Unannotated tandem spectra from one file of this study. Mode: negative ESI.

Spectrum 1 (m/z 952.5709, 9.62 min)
{67.9692 (3.7)  74.8923 (4.1)  78.9589 (16.7)  96.9696 (100.0)  112.0886 (4.1)  164.9571 (55.7)  212.8586 (4.5)  266.7936 (5.1)  322.1320 (4.8)  531.2239 (4.0)}

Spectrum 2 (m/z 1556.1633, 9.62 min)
{151.3698 (2.0)  204.6217 (2.1)  283.2649 (33.9)  305.2488 (100.0)  328.7834 (2.7)  359.7764 (2.5)  480.3109 (10.2)  569.9354 (3.1)  768.5590 (47.2)  1255.4181 (3.0)  1496.1532 (3.8)}

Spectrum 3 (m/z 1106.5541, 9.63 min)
{78.9589 (48.7)  96.9696 (100.0)  114.9472 (5.5)  176.9364 (10.7)  194.9474 (8.4)  305.2497 (37.2)  581.8161 (6.7)  768.5493 (6.6)  888.5200 (6.8)  910.5959 (12.3)  990.4668 (7.8)}

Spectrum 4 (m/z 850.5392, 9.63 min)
{108.9493 (2.9)  201.0649 (2.8)  291.1992 (3.2)  307.2650 (100.0)  308.2720 (3.3)  322.9089 (3.5)  419.3873 (3.1)  444.2895 (3.9)  462.2973 (14.6)  540.6760 (3.6)  752.5624 (24.1)}

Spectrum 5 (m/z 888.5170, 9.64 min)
{65.8842 (2.8)  78.9587 (6.4)  86.8947 (3.2)  96.9696 (17.3)  255.9026 (3.7)  283.2639 (52.5)  305.2488 (100.0)  432.7127 (3.8)  520.9487 (5.1)  602.8611 (3.6)  644.3908 (3.8)  768.5558 (26.4)  775.4054 (3.6)  888.5179 (5.1)}

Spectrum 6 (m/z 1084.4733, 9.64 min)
{78.9588 (16.8)  96.9697 (36.4)  168.8821 (7.8)  182.2038 (9.9)  186.0739 (9.9)  198.9181 (43.0)  205.7742 (8.0)  216.9284 (68.9)  283.2642 (34.1)  305.2492 (100.0)  358.3108 (8.2)  768.5620 (61.0)  888.5173 (76.5)}

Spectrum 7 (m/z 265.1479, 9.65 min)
{61.7253 (1.2)  63.4982 (1.5)  65.7829 (1.3)  66.5922 (1.5)  94.4450 (1.5)  96.9601 (28.9)  111.5547 (1.5)  177.9553 (1.4)  203.6008 (1.7)  265.1481 (100.0)}

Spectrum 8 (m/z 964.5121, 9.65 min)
{67.9189 (11.5)  81.9201 (9.4)  144.1898 (11.7)  283.2648 (14.4)  305.2485 (100.0)  475.1305 (11.7)  542.4799 (11.6)  602.4028 (12.4)  768.5578 (85.9)}

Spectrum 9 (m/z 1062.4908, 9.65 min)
{96.8751 (21.7)  96.9696 (31.5)  122.0485 (22.8)  124.0055 (21.2)  186.8971 (24.3)  192.9087 (23.5)  194.9473 (30.3)  203.0383 (23.9)  305.2503 (49.7)  334.8489 (23.5)  768.5638 (100.0)  887.4560 (26.1)}

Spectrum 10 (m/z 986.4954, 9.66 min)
{78.9587 (9.6)  96.9697 (19.5)  168.8162 (1.8)  198.9182 (10.4)  216.9285 (3.2)  283.2358 (1.8)  283.2647 (33.5)  305.2491 (100.0)  306.2523 (1.7)  339.1439 (1.5)  480.3121 (3.2)  502.2907 (2.4)  574.8260 (1.8)  768.5581 (39.3)  769.5656 (2.6)  888.5131 (20.7)}

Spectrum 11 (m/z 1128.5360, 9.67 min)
{78.9587 (21.8)  83.9221 (9.5)  96.9284 (13.8)  96.9695 (27.3)  198.9180 (55.0)  216.9290 (100.0)  237.1295 (11.5)  283.2624 (12.6)  385.3064 (12.6)  540.8978 (13.9)}

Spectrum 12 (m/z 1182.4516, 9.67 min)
{96.9698 (16.1)  103.9256 (15.7)  141.9688 (14.4)  143.9557 (16.5)  163.9094 (17.3)  216.9286 (94.3)  283.2646 (17.6)  294.2623 (16.8)  305.2490 (100.0)  401.0263 (15.4)  627.3699 (17.9)  740.7736 (18.5)  888.5158 (96.6)}

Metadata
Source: Homo sapiens
Acquired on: Thermo Q Exactive Orbitrap
Study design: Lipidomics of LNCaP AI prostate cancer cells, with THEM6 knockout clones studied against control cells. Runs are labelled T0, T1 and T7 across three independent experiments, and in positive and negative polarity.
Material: LNCaP AI cells
Strain: LNCaP AI
Method: negative polarity, reversed-phase C18
Extract: butanol-methanol (1:1)
Run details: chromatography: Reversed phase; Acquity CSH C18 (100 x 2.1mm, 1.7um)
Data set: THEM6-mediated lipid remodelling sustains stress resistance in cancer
